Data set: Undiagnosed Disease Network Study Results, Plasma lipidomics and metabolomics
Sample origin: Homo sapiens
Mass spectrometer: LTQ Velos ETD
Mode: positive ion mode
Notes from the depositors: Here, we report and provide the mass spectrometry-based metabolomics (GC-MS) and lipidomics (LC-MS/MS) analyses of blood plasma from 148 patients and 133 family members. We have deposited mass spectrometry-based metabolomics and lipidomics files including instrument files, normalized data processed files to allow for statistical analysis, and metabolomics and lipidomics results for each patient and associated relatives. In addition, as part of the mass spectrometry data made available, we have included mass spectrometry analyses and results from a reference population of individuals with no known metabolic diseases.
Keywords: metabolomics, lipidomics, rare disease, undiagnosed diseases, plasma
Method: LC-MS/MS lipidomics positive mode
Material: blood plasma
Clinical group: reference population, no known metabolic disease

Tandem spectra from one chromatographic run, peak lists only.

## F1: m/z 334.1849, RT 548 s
peaks = [(99.1214, 16), (101.0738, 24), (111.1140, 12), (115.0965, 20), (149.1176, 11), (157.1115, 17), (167.1326, 16), (169.1490, 19), (171.1480, 25), (215.2496, 19), (274.1441, 12), (299.1638, 13), (316.2821, 61), (317.1886, 100)]

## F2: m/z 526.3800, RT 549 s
peaks = [(104.1065, 43), (105.1098, 13), (125.0000, 1), (184.0728, 100), (185.0764, 33), (186.0771, 20), (258.1092, 2), (342.3097, 1), (343.3111, 2), (507.3624, 6), (508.3651, 9), (526.3751, 22)]

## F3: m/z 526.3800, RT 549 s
peaks = [(184.1098, 27), (185.0971, 9), (186.0996, 2), (506.6927, 4), (507.4857, 100), (508.4284, 52), (509.0330, 2)]

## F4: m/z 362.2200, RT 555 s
peaks = [(97.0604, 17), (99.0679, 20), (101.1400, 9), (113.0507, 13), (123.1027, 10), (157.1086, 14), (215.1484, 6), (232.1334, 6), (302.2696, 11), (317.2118, 7), (327.1791, 13), (343.3623, 16), (344.2950, 41), (345.2138, 100)]

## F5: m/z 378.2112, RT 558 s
peaks = [(97.1010, 44), (99.0386, 54), (101.1217, 28), (111.1312, 31), (113.1121, 38), (115.1138, 43), (141.1400, 26), (157.0419, 41), (248.1677, 39), (318.2260, 31), (343.2726, 26), (359.2945, 35), (360.2833, 100), (361.1992, 66)]

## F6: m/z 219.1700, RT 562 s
peaks = [(109.1336, 8), (111.1119, 6), (133.0939, 6), (135.1571, 9), (149.0456, 14), (159.0724, 46), (161.0941, 22), (163.1819, 15), (175.1681, 14), (177.1396, 57), (178.0583, 8), (191.1556, 29), (201.1362, 100), (203.2441, 15)]

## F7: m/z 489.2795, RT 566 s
peaks = [(95.0848, 70), (97.0643, 38), (99.0439, 38), (109.1014, 45), (111.0795, 47), (123.0416, 100), (123.0803, 48), (123.1164, 62), (133.0856, 69), (204.9806, 43), (211.0925, 39), (297.1283, 38), (303.9907, 35), (445.3285, 58)]

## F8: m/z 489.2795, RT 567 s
peaks = [(317.2056, 8), (359.2861, 10), (401.2815, 12), (427.3897, 7), (429.3495, 17), (431.3947, 18), (445.5152, 18), (453.3446, 9), (454.3432, 9), (457.5018, 7), (470.4873, 23), (471.4234, 100), (472.3551, 40), (480.8395, 40)]

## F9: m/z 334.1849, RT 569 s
peaks = [(97.1325, 26), (99.0583, 16), (101.0920, 20), (113.0895, 26), (115.1385, 15), (123.0698, 14), (149.1551, 15), (157.0538, 15), (169.1357, 16), (171.0968, 22), (215.2082, 21), (299.2414, 17), (316.2170, 48), (317.2395, 100)]

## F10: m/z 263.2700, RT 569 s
peaks = [(95.0850, 3), (104.9919, 6), (109.1007, 3), (123.0800, 3), (123.1164, 3), (132.1380, 100), (137.0959, 3), (203.1062, 3), (217.1215, 3), (217.1587, 3), (245.1163, 5), (245.1531, 8), (245.1902, 3), (245.2257, 13)]

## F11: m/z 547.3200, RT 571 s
peaks = [(309.3655, 10), (417.2323, 23), (459.3699, 16), (485.4130, 9), (487.3090, 43), (488.4352, 10), (489.2797, 13), (503.3104, 10), (511.3956, 15), (512.3491, 10), (515.3403, 8), (528.7126, 41), (529.4703, 100), (530.4734, 31)]

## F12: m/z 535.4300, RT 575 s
peaks = [(143.0282, 5), (237.1672, 3), (357.4315, 5), (375.3703, 10), (377.3500, 7), (391.3463, 9), (405.2405, 4), (457.4457, 9), (467.4564, 19), (475.3205, 4), (485.4209, 20), (499.4640, 23), (503.4575, 17), (517.4556, 100)]

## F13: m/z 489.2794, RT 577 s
peaks = [(109.1008, 18), (123.0417, 19), (123.0810, 22), (133.0862, 19), (137.0567, 21), (197.0781, 19), (207.0333, 19), (209.0755, 23), (211.0940, 17), (283.1127, 23), (321.2086, 44), (431.2063, 100), (445.3321, 43), (465.6659, 19)]

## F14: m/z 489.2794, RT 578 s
peaks = [(283.1404, 6), (321.2754, 6), (359.2418, 9), (401.3287, 11), (429.2867, 19), (431.2537, 26), (443.3943, 8), (445.3580, 9), (453.3819, 10), (454.2950, 11), (470.3609, 13), (471.3686, 100), (472.3852, 27), (480.9127, 22)]

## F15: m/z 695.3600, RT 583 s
peaks = [(367.2014, 23), (451.2145, 28), (465.3032, 26), (507.2450, 42), (509.3895, 24), (565.4738, 73), (607.5035, 46), (635.5964, 82), (637.4255, 28), (651.4226, 28), (659.4541, 33), (676.9036, 41), (677.5353, 100), (678.5308, 28)]

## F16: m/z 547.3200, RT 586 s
peaks = [(309.2616, 12), (417.2159, 19), (433.3586, 7), (459.2520, 12), (470.3839, 7), (487.2901, 30), (488.3663, 8), (489.3564, 13), (503.3055, 10), (511.3627, 9), (512.2793, 11), (528.6280, 33), (529.4568, 100), (530.4003, 35)]

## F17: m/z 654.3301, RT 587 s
peaks = [(99.0257, 4), (329.0961, 9), (330.0990, 8), (353.0005, 2), (385.1594, 1), (386.1629, 2), (409.0625, 9), (410.0659, 8), (485.0920, 1), (486.0948, 3), (541.1561, 19), (542.1581, 49), (597.2166, 17), (598.2216, 100)]

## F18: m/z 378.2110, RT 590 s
peaks = [(95.0793, 15), (97.0957, 47), (99.0466, 46), (111.1178, 28), (113.0754, 28), (123.1407, 34), (141.1512, 23), (157.0773, 30), (248.2211, 27), (342.3539, 16), (343.2644, 24), (359.4117, 27), (360.3048, 100), (361.2313, 64)]

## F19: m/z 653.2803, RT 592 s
peaks = [(99.0257, 4), (309.2779, 6), (310.2811, 6), (329.0960, 15), (352.9997, 4), (369.1813, 3), (373.1868, 2), (385.1591, 4), (409.0620, 15), (485.0921, 4), (541.1557, 56), (596.2897, 2), (597.2177, 100), (653.2787, 42)]

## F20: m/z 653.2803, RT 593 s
peaks = [(329.1264, 3), (369.2309, 14), (385.2898, 3), (409.3117, 2), (447.2100, 5), (523.4436, 3), (541.2444, 12), (565.3820, 2), (593.3727, 3), (595.6478, 3), (596.7084, 8), (597.3489, 100), (635.5355, 13), (636.5471, 11)]

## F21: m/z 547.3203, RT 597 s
peaks = [(309.2449, 9), (403.1860, 7), (417.3094, 20), (433.3542, 7), (459.3113, 13), (487.3529, 25), (489.3480, 16), (501.5912, 9), (503.4956, 10), (511.4708, 15), (512.5004, 8), (528.6371, 44), (529.5005, 100), (530.4541, 43)]

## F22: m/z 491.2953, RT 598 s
peaks = [(361.2611, 14), (391.3309, 7), (403.3190, 15), (417.3112, 7), (431.2846, 22), (433.3542, 13), (445.3406, 9), (447.4517, 7), (455.3440, 14), (456.2913, 8), (472.3757, 14), (473.3739, 100), (474.3641, 31), (482.9150, 11)]

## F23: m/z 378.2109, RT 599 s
peaks = [(99.0676, 59), (111.1132, 21), (113.1002, 28), (115.1076, 54), (123.1109, 35), (137.1291, 15), (141.0975, 28), (151.1183, 11), (155.1662, 13), (157.0808, 37), (318.2494, 13), (359.4267, 20), (360.3008, 100), (361.2755, 58)]

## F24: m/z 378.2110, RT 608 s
peaks = [(97.1324, 32), (99.0562, 51), (101.1008, 22), (111.0957, 32), (113.1256, 22), (115.0853, 44), (123.1217, 25), (141.1688, 39), (157.0188, 45), (248.1762, 40), (318.2002, 25), (360.2795, 100), (361.1903, 70), (378.2130, 66)]

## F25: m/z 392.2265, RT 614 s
peaks = [(97.1089, 20), (99.1198, 25), (113.0904, 35), (149.1077, 46), (150.0724, 18), (157.0815, 27), (279.3332, 20), (280.1733, 31), (332.2435, 17), (356.3145, 19), (357.2313, 35), (373.4365, 44), (374.3145, 100), (375.2930, 99)]

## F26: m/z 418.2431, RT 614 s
peaks = [(127.1601, 7), (275.1194, 16), (293.3009, 10), (307.3038, 9), (321.2754, 8), (331.2738, 7), (359.1667, 21), (361.2886, 10), (363.3146, 22), (373.3861, 10), (383.4159, 17), (391.4088, 7), (401.3810, 100), (402.3050, 31)]

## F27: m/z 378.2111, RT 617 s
peaks = [(99.1079, 49), (101.1314, 22), (111.0641, 25), (113.1208, 35), (115.0704, 38), (123.1139, 31), (141.1055, 33), (157.1839, 33), (248.2426, 43), (318.2754, 22), (343.2674, 25), (359.3842, 23), (360.3108, 100), (361.2231, 65)]

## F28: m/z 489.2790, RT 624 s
peaks = [(123.1210, 6), (359.2629, 10), (389.3672, 7), (401.3557, 15), (429.3370, 19), (431.2149, 15), (443.4600, 7), (445.3462, 18), (453.5464, 18), (454.4211, 7), (470.5353, 17), (471.4168, 100), (472.2726, 44), (480.8557, 42)]

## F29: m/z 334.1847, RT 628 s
peaks = [(99.1344, 13), (101.1134, 28), (109.1192, 13), (111.0987, 14), (113.1235, 22), (122.9939, 13), (149.1011, 17), (157.0695, 21), (167.0885, 13), (169.1644, 23), (171.1452, 20), (274.3111, 14), (316.2181, 67), (317.2467, 100)]

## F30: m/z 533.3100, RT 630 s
peaks = [(343.2771, 8), (403.2651, 15), (433.3444, 7), (445.5168, 9), (473.3350, 23), (475.3630, 13), (487.4184, 11), (489.3502, 6), (497.5653, 25), (498.4501, 10), (514.6241, 14), (515.4953, 100), (516.4175, 30), (524.8515, 25)]

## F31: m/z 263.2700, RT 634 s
peaks = [(104.9919, 13), (109.1007, 2), (123.0801, 3), (123.1166, 3), (132.1380, 100), (137.0959, 2), (203.1060, 3), (217.1581, 3), (221.1165, 2), (227.1422, 2), (245.1167, 5), (245.1527, 7), (245.1891, 3), (245.2261, 5)]

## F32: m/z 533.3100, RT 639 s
peaks = [(329.1660, 7), (343.2669, 7), (403.2782, 17), (433.3712, 8), (445.3889, 8), (473.2322, 28), (475.1566, 16), (487.5344, 7), (497.5109, 22), (498.3273, 8), (514.4992, 18), (515.4432, 100), (516.4113, 24), (524.8904, 37)]

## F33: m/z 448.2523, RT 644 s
peaks = [(99.0115, 23), (115.1136, 17), (123.0904, 17), (141.1248, 20), (157.1118, 14), (169.0305, 33), (290.1416, 19), (318.2137, 28), (388.2902, 14), (403.3525, 17), (413.2377, 33), (429.4024, 29), (430.3642, 51), (431.2632, 100)]

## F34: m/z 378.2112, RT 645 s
peaks = [(97.1081, 35), (99.0388, 65), (101.1367, 24), (111.1325, 24), (113.0522, 38), (115.1452, 57), (123.0741, 43), (137.0369, 32), (157.0762, 42), (248.2601, 39), (318.2129, 24), (359.3975, 30), (360.3006, 100), (361.1829, 90)]

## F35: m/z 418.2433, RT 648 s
peaks = [(123.0974, 8), (275.2103, 14), (293.2295, 7), (319.2077, 9), (331.2457, 16), (345.2634, 9), (359.2280, 20), (361.2270, 14), (363.1406, 20), (373.2844, 12), (383.4691, 18), (384.2268, 9), (401.2953, 100), (402.2130, 34)]

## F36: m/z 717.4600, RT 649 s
peaks = [(191.1346, 9), (410.1976, 3), (508.3667, 2), (531.3031, 1), (532.2331, 6), (587.5848, 1), (588.3855, 3), (644.3644, 30), (698.3198, 1), (699.5745, 13), (700.4949, 100), (701.1127, 2)]

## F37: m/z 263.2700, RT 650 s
peaks = [(104.9919, 13), (109.1008, 2), (123.0801, 3), (123.1166, 2), (132.1379, 100), (137.0956, 3), (203.1060, 3), (205.0848, 2), (217.1214, 2), (217.1581, 3), (245.1165, 4), (245.1528, 7), (245.1897, 3), (245.2257, 5)]

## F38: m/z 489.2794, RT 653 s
peaks = [(123.1334, 7), (169.1839, 7), (317.2128, 10), (359.2915, 8), (377.2645, 11), (401.3217, 11), (429.1879, 20), (431.2970, 15), (443.3274, 8), (453.3358, 11), (454.3309, 8), (471.4009, 100), (472.3062, 41), (480.8201, 47)]

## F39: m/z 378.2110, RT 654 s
peaks = [(97.0454, 38), (99.0450, 65), (111.0412, 24), (113.1197, 35), (115.0959, 47), (137.1015, 25), (141.1206, 30), (157.0642, 34), (248.2402, 29), (289.2879, 23), (318.1584, 24), (359.4090, 27), (360.2697, 100), (361.2529, 50)]

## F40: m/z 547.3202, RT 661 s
peaks = [(417.2683, 21), (449.0016, 5), (459.4332, 10), (470.4901, 6), (473.2829, 7), (487.3367, 16), (489.3979, 13), (503.4102, 6), (511.2414, 13), (512.3519, 10), (515.4929, 5), (528.5380, 35), (529.4923, 100), (530.3930, 32)]

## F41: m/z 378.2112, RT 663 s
peaks = [(97.0452, 44), (99.0950, 57), (111.1457, 26), (113.0208, 18), (115.0676, 40), (123.1467, 28), (141.1436, 24), (142.1408, 15), (157.0883, 35), (248.2489, 39), (343.3062, 22), (359.4236, 24), (360.3330, 100), (361.3229, 71)]

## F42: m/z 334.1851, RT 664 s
peaks = [(99.1383, 15), (111.0930, 13), (113.1456, 27), (115.1500, 15), (123.1544, 15), (149.0735, 26), (157.0802, 17), (169.1223, 24), (171.0834, 18), (274.2242, 12), (275.8375, 13), (299.2689, 17), (316.2403, 73), (317.2902, 100)]

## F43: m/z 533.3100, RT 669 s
peaks = [(343.2918, 8), (403.2990, 18), (419.3041, 7), (445.3433, 18), (457.3984, 7), (473.3232, 21), (475.3728, 19), (487.4986, 8), (497.4469, 20), (498.3939, 8), (514.5121, 13), (515.4219, 100), (516.2941, 27), (524.9464, 18)]

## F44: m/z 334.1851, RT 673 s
peaks = [(97.0716, 38), (101.1104, 24), (109.1467, 15), (113.1107, 18), (115.1311, 20), (149.1232, 15), (157.1674, 20), (167.1834, 13), (169.1667, 21), (171.1856, 23), (215.2437, 19), (299.2366, 16), (316.3209, 95), (317.2648, 100)]

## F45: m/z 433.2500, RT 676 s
peaks = [(303.2786, 7), (320.9766, 10), (333.2669, 6), (345.2843, 8), (356.2204, 6), (373.2392, 17), (375.3512, 13), (387.3611, 8), (389.3379, 8), (397.4457, 10), (398.2373, 7), (415.2479, 100), (416.2606, 64), (424.4738, 7)]

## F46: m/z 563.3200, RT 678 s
peaks = [(433.2964, 15), (449.3973, 12), (475.4715, 12), (502.6102, 14), (503.3864, 32), (505.4620, 17), (517.5421, 11), (526.6981, 12), (527.4529, 16), (528.4020, 12), (544.5243, 29), (545.4573, 100), (546.4368, 17), (554.2938, 11)]

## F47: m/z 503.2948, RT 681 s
peaks = [(95.0852, 52), (97.0638, 65), (109.1001, 89), (121.1008, 84), (123.0416, 67), (123.0802, 100), (133.0854, 97), (181.0833, 79), (264.2682, 88), (265.2712, 49), (280.2633, 79), (281.0499, 49), (371.2076, 45), (485.3926, 49)]

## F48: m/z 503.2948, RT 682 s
peaks = [(255.0832, 7), (264.3064, 8), (373.2090, 12), (403.2351, 9), (415.3487, 17), (443.2888, 15), (445.2973, 14), (457.2391, 8), (459.3744, 11), (467.3690, 12), (468.3559, 14), (484.4005, 17), (485.3914, 100), (486.3379, 49)]

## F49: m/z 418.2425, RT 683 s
peaks = [(195.2318, 15), (275.2286, 10), (313.2591, 11), (331.3952, 13), (358.6594, 13), (359.3358, 25), (361.2452, 13), (363.1077, 27), (373.4291, 9), (375.1444, 14), (383.2964, 12), (384.3597, 7), (401.3322, 100), (402.2021, 38)]

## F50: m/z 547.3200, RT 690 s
peaks = [(417.2911, 15), (459.5126, 8), (471.3560, 5), (473.3433, 5), (487.3567, 25), (489.3503, 15), (501.4243, 14), (502.3868, 10), (503.4233, 8), (511.4471, 11), (512.3648, 8), (528.5541, 21), (529.5070, 100), (530.3960, 29)]

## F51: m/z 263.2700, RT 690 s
peaks = [(104.9919, 7), (109.1008, 2), (123.0799, 2), (132.1380, 100), (137.0956, 3), (175.1112, 2), (203.1060, 3), (205.0845, 2), (217.1214, 2), (217.1587, 3), (245.1170, 3), (245.1527, 7), (245.1885, 3), (245.2255, 3)]

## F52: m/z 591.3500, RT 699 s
peaks = [(447.4313, 6), (461.4055, 9), (503.5540, 9), (517.4389, 5), (529.5515, 5), (531.4282, 15), (533.4165, 15), (541.6901, 9), (545.5438, 6), (555.4142, 12), (559.5714, 11), (572.7623, 13), (573.5674, 100), (574.4803, 20)]

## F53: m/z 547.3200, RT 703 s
peaks = [(359.2233, 4), (377.2781, 5), (417.2469, 14), (459.3178, 6), (485.4435, 5), (487.3416, 13), (489.3873, 13), (501.3204, 4), (503.3213, 5), (511.4547, 8), (512.2753, 9), (528.5844, 24), (529.4537, 100), (530.3624, 29)]

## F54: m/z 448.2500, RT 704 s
peaks = [(99.0766, 17), (115.1263, 15), (123.1088, 21), (141.1426, 25), (157.1205, 14), (169.0741, 24), (290.2653, 15), (318.1915, 31), (371.2778, 18), (403.3650, 13), (413.2780, 30), (429.4251, 28), (430.4619, 57), (431.2489, 100)]

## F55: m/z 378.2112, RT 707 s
peaks = [(97.0988, 39), (99.0793, 70), (111.1490, 26), (113.0855, 23), (141.1199, 30), (155.1440, 16), (157.1376, 57), (171.0576, 12), (248.0195, 32), (289.2853, 12), (290.3004, 13), (318.2738, 27), (360.3438, 100), (361.2346, 71)]

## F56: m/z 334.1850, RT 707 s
peaks = [(97.0513, 39), (99.0876, 16), (101.1133, 28), (113.0188, 13), (115.1116, 16), (131.0957, 13), (148.8753, 15), (157.0691, 15), (169.1387, 32), (171.2044, 22), (215.2097, 14), (298.1721, 13), (316.2924, 52), (317.2298, 100)]

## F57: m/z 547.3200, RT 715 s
peaks = [(415.0109, 6), (417.2020, 15), (447.3949, 6), (459.3167, 6), (473.2602, 8), (487.2076, 19), (489.2019, 16), (501.2274, 8), (511.5464, 8), (512.4335, 8), (528.5331, 19), (529.4540, 100), (530.3294, 29), (538.4466, 6)]

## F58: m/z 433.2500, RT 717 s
peaks = [(123.0887, 6), (320.9319, 16), (322.9360, 11), (333.1353, 6), (345.2737, 10), (373.1512, 17), (375.3417, 13), (387.3801, 10), (389.2916, 8), (397.4001, 18), (398.3640, 8), (414.3027, 14), (415.3244, 100), (416.2820, 73)]

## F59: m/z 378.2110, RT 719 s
peaks = [(99.1115, 79), (109.1235, 14), (111.1448, 30), (113.1055, 37), (115.1143, 47), (123.1540, 31), (137.1263, 14), (141.1700, 35), (157.1447, 50), (248.1309, 46), (318.1972, 19), (359.3985, 45), (360.3210, 100), (361.1812, 85)]

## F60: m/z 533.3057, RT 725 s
peaks = [(403.2855, 18), (417.3244, 7), (419.4212, 7), (445.3009, 18), (473.3971, 15), (475.3029, 22), (489.4111, 8), (497.5115, 14), (498.3897, 10), (501.4138, 8), (514.5414, 12), (515.4611, 100), (516.3880, 38), (524.8094, 35)]

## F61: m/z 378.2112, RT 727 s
peaks = [(97.0489, 32), (99.1186, 61), (101.0334, 25), (111.1197, 22), (113.0219, 25), (115.0646, 42), (123.0560, 30), (141.1755, 23), (157.1004, 40), (248.1566, 23), (343.2498, 18), (359.3024, 16), (360.3824, 100), (361.2180, 77)]

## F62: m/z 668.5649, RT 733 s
peaks = [(177.0830, 9), (221.1771, 7), (265.1628, 6), (273.2409, 12), (283.2104, 5), (311.3362, 3), (327.3278, 6), (371.2424, 57), (423.3840, 3), (467.4675, 4), (510.5560, 5), (511.4478, 100), (650.4771, 7), (651.6041, 29)]

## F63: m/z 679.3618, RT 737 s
peaks = [(421.2665, 15), (435.2239, 14), (463.3495, 14), (535.3112, 14), (549.2155, 46), (565.3980, 13), (591.4493, 16), (603.5601, 14), (605.1562, 14), (619.5101, 30), (621.4269, 16), (623.5177, 15), (661.4882, 100), (662.5116, 84)]

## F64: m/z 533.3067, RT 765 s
peaks = [(327.2096, 7), (389.4515, 10), (403.3754, 18), (435.3096, 7), (445.4170, 20), (457.4179, 7), (459.3518, 8), (473.4828, 37), (475.3000, 24), (489.4767, 8), (514.8005, 21), (515.5049, 100), (516.4236, 30), (524.8894, 73)]

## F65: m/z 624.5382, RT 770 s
peaks = [(133.0578, 6), (177.0855, 8), (221.1672, 7), (273.2417, 9), (283.1438, 5), (309.1432, 4), (327.2109, 65), (467.3582, 100), (564.3367, 4), (565.4001, 4), (566.4653, 5), (589.4390, 5), (606.5545, 11), (607.5005, 35)]

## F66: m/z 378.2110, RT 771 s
peaks = [(97.0699, 58), (99.0169, 96), (101.1276, 23), (111.0429, 44), (115.0707, 44), (123.0604, 34), (141.1174, 29), (157.1232, 40), (248.2202, 44), (315.2757, 19), (318.2466, 35), (343.2907, 25), (360.2911, 78), (361.1589, 100)]

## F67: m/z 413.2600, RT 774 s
peaks = [(123.0594, 6), (209.1076, 6), (223.1934, 7), (281.1993, 6), (283.1484, 12), (301.1517, 100), (313.1543, 29), (325.2076, 13), (353.3527, 13), (367.2517, 6), (377.3534, 7), (394.3131, 6), (395.2923, 46), (396.3099, 9)]

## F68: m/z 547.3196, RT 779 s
peaks = [(417.2197, 18), (459.1523, 17), (471.3016, 8), (473.4483, 7), (487.3122, 12), (488.4978, 6), (489.3182, 11), (501.5116, 7), (511.4733, 10), (512.3770, 11), (515.4807, 6), (528.6044, 28), (529.4592, 100), (530.3924, 38)]

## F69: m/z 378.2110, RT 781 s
peaks = [(97.0381, 21), (99.0845, 49), (101.1294, 20), (111.1382, 19), (113.1245, 36), (115.0198, 35), (141.1008, 29), (157.0240, 32), (248.1065, 23), (318.1403, 22), (343.2215, 19), (359.4302, 23), (360.3001, 100), (361.2581, 63)]

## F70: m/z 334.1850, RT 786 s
peaks = [(97.0455, 25), (101.1164, 25), (109.0710, 17), (111.1299, 16), (113.1003, 22), (115.1059, 30), (123.1507, 15), (149.1447, 21), (166.9561, 16), (169.1102, 34), (171.1934, 25), (299.2397, 17), (316.2020, 57), (317.1674, 100)]

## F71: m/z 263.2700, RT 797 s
peaks = [(104.9919, 10), (109.1007, 2), (123.0802, 2), (132.1379, 100), (137.0957, 2), (151.0749, 1), (175.1106, 2), (203.1060, 2), (217.1217, 2), (217.1584, 2), (245.1161, 2), (245.1526, 6), (245.1891, 2), (245.2256, 4)]

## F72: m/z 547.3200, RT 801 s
peaks = [(417.2351, 22), (433.4280, 8), (459.4564, 13), (473.3632, 7), (487.1993, 16), (489.3221, 16), (503.4214, 8), (511.5081, 9), (512.2894, 15), (528.7224, 27), (529.5189, 100), (530.4062, 49), (538.2447, 8), (538.9235, 7)]

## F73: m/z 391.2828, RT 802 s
peaks = [(71.0550, 15), (99.0241, 13), (113.0772, 42), (149.0081, 100), (150.0315, 44), (167.0152, 21), (167.9660, 12), (262.1240, 17), (279.1018, 37), (280.1338, 76), (357.2343, 16), (373.2928, 14), (374.2917, 40), (375.2231, 47)]

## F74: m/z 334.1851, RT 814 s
peaks = [(97.0999, 33), (101.0675, 37), (109.1032, 18), (113.1480, 24), (115.1186, 27), (149.1122, 15), (157.0952, 21), (169.0346, 32), (171.1676, 22), (215.2169, 21), (271.0402, 14), (299.1142, 20), (316.2284, 74), (317.1884, 100)]

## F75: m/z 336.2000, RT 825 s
peaks = [(99.1143, 6), (111.1483, 6), (113.1444, 6), (115.1074, 11), (123.0821, 8), (138.1194, 6), (218.1631, 6), (276.0241, 14), (278.2367, 14), (290.2888, 8), (294.3088, 6), (301.2543, 7), (318.3010, 100), (319.2404, 28)]

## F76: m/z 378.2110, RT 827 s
peaks = [(111.1471, 16), (113.0747, 30), (115.0709, 39), (123.1061, 30), (137.1303, 12), (141.1501, 17), (157.1185, 39), (171.2053, 11), (248.2453, 32), (318.2665, 26), (343.3161, 14), (359.3820, 27), (360.3204, 100), (361.2678, 59)]

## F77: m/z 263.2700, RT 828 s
peaks = [(104.9919, 9), (109.1007, 2), (123.0800, 2), (123.1166, 2), (132.1380, 100), (137.0956, 2), (146.1534, 2), (175.1116, 2), (203.1062, 2), (217.1580, 2), (245.1163, 3), (245.1524, 6), (245.1896, 2), (245.2263, 3)]

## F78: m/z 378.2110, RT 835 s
peaks = [(97.0249, 35), (99.1210, 57), (101.0981, 28), (111.1411, 32), (113.0129, 33), (123.1263, 31), (139.1154, 20), (155.1147, 20), (157.1215, 45), (248.1441, 31), (318.2489, 25), (343.3122, 20), (360.3466, 87), (361.3110, 100)]

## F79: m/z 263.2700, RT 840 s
peaks = [(104.9919, 9), (123.0802, 3), (123.1165, 2), (132.1380, 100), (137.0959, 2), (146.1538, 2), (203.1063, 2), (205.0841, 2), (217.1216, 2), (217.1584, 2), (245.1161, 3), (245.1528, 6), (245.1881, 2), (245.2256, 3)]

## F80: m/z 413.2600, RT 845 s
peaks = [(171.0230, 8), (209.1339, 6), (267.1912, 7), (283.0989, 16), (301.1316, 100), (313.1712, 31), (325.1740, 10), (339.1254, 7), (353.2208, 14), (367.2014, 8), (377.0958, 7), (394.3775, 12), (395.2907, 42), (396.3043, 10)]

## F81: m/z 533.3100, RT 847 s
peaks = [(343.2362, 8), (403.1722, 19), (445.2976, 19), (457.4649, 9), (459.2805, 8), (473.2873, 30), (475.3477, 26), (489.4468, 9), (497.4614, 14), (498.3617, 12), (514.5936, 23), (515.4962, 100), (516.3707, 34), (524.9135, 75)]

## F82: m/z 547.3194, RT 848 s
peaks = [(417.4335, 17), (433.3483, 8), (459.3590, 13), (471.4034, 7), (475.2353, 6), (487.3214, 18), (489.3698, 19), (503.0413, 10), (511.4434, 9), (512.2996, 11), (528.6025, 31), (529.4529, 100), (530.3613, 49), (538.6002, 9)]

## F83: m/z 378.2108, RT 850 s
peaks = [(97.0235, 44), (99.1198, 53), (101.0949, 25), (111.1245, 22), (113.1253, 32), (115.1244, 30), (123.1029, 36), (141.1152, 28), (157.1538, 35), (195.1977, 19), (248.1855, 24), (318.0624, 31), (360.3250, 100), (361.1876, 70)]

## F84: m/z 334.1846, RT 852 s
peaks = [(97.1317, 26), (101.1247, 27), (110.9935, 13), (115.1310, 18), (149.1819, 16), (157.1193, 15), (167.0796, 16), (169.1535, 22), (171.1893, 30), (215.1265, 18), (274.2036, 14), (299.2249, 16), (316.2271, 55), (317.1636, 100)]

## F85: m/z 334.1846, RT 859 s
peaks = [(97.1269, 35), (101.0510, 34), (109.1456, 19), (113.1053, 20), (115.0990, 36), (123.0849, 22), (149.0917, 21), (157.1413, 19), (167.1401, 17), (169.0917, 23), (171.1335, 33), (215.2229, 21), (316.2852, 90), (317.2427, 100)]

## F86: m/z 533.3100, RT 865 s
peaks = [(237.0897, 7), (347.2757, 7), (403.3008, 16), (445.3310, 10), (457.4178, 7), (471.3455, 9), (472.6718, 7), (473.2961, 21), (475.2847, 16), (487.3142, 7), (497.5132, 10), (515.2892, 100), (516.3078, 27), (524.8860, 41)]

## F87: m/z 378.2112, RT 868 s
peaks = [(97.0784, 44), (99.0427, 67), (111.0870, 30), (113.0661, 30), (114.0707, 42), (115.0923, 41), (123.1554, 43), (157.0659, 57), (248.1784, 53), (318.1423, 27), (343.1838, 24), (359.2596, 45), (360.2316, 100), (361.1810, 89)]

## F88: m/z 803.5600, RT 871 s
peaks = [(203.1317, 6), (204.1215, 3), (219.1558, 100), (220.1639, 77), (221.1065, 19), (505.2860, 1), (561.3137, 3), (562.3340, 2), (673.5015, 2), (729.2974, 5), (730.4440, 11), (783.9289, 2), (785.4426, 19), (786.5124, 53)]

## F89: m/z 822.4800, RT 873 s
peaks = [(184.1386, 5), (386.1205, 13), (518.3229, 7), (604.3992, 100), (692.5159, 7), (722.7844, 4), (734.6441, 5), (748.4464, 5), (762.5817, 15), (763.6503, 8), (764.7349, 4), (766.5573, 4), (804.7008, 32), (805.7483, 7)]

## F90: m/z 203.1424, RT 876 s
peaks = [(128.9211, 6), (133.1478, 7), (140.9876, 3), (143.1600, 75), (145.1805, 18), (149.0921, 3), (157.1463, 23), (160.1318, 11), (161.1191, 81), (161.9987, 34), (167.1529, 3), (185.0776, 100), (185.9543, 4), (187.0518, 3)]

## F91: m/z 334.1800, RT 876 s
peaks = [(97.1219, 30), (99.0645, 31), (113.1162, 42), (115.0454, 32), (127.0852, 12), (149.0618, 29), (157.1469, 23), (167.1216, 16), (171.1301, 25), (215.2266, 22), (274.2141, 30), (299.2003, 27), (316.1539, 69), (317.2390, 100)]
